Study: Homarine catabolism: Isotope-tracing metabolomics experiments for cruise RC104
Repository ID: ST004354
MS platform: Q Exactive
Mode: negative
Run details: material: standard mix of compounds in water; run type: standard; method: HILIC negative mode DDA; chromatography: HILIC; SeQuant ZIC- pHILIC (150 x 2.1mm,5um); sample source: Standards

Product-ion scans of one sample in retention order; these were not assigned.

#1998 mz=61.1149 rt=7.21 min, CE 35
60.992:100

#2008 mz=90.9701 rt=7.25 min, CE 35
50.002:50 59.966:4 64.018:15 65.013:6 74.990:27 75.946:2 75.961:5 90.970:100

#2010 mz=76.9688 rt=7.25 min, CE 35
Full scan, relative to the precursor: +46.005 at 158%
59.966:4 59.984:5 76.969:100

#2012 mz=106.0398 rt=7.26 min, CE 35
59.995:7 64.018:11 65.013:15 79.029:1 103.919:1 106.040:100

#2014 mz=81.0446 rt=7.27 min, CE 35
64.018:5 65.013:19 81.045:100

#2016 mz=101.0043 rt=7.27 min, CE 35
57.033:100 73.028:9 83.013:9

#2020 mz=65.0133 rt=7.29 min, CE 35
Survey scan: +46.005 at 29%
64.005:2 64.969:1 65.013:100

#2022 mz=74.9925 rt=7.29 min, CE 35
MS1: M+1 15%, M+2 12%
59.966:3 72.992:1 74.993:100

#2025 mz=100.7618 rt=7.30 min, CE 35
57.033:100 73.028:10 83.013:12

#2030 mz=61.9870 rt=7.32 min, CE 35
61.987:100 61.995:14

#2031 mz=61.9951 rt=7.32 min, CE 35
61.987:100 61.995:15

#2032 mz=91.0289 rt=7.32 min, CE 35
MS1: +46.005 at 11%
50.002:21 59.966:4 60.946:1 64.018:5 65.013:2 74.990:22 75.961:2 91.029:100

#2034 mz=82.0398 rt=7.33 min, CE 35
55.018:3 57.954:2 64.018:8 65.997:10 66.009:8 82.040:100

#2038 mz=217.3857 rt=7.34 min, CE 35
61.987:60 72.899:20 73.903:18 83.120:22 96.959:100 118.021:22 132.056:31 145.012:29 181.921:25 194.178:22

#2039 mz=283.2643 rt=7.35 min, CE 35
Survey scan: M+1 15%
101.023:1 176.932:1 219.851:1 242.904:3 283.264:100

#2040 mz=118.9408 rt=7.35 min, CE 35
95.951:28 118.941:100

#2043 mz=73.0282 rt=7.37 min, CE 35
72.992:1 73.028:100

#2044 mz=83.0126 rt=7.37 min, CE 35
55.018:46 71.013:5 83.013:100

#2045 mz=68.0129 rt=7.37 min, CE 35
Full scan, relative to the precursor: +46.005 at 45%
50.002:34 65.997:3 68.013:100

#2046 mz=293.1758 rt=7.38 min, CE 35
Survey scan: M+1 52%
61.987:8 71.013:5 96.959:8 192.115:6 220.147:40 221.154:100 236.105:78 293.178:23

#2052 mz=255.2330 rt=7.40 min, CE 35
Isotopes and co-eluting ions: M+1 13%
254.920:1 255.233:100

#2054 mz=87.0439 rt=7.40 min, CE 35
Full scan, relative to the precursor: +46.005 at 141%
50.237:3 50.590:3 50.691:3 51.809:4 63.082:3 64.799:4 67.510:3 69.637:3 76.469:4 87.044:100

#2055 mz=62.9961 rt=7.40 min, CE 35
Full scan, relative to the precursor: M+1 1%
62.996:100

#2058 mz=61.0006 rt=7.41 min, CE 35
60.992:100

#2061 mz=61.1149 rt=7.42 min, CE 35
60.992:100

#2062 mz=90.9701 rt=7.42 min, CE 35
50.002:42 59.013:2 59.966:4 64.018:9 65.013:4 73.106:2 74.990:26 75.961:5 90.970:100

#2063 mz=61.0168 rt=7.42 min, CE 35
60.992:100

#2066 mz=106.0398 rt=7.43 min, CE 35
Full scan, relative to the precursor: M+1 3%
59.995:9 64.018:10 65.013:14 103.919:1 106.040:100

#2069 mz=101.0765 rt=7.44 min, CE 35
57.033:100 73.028:8 83.013:9

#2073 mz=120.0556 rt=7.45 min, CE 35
61.987:5 65.013:4 65.997:2 70.024:1 79.029:4 93.008:1 94.992:1 96.950:1 105.032:2 120.056:100
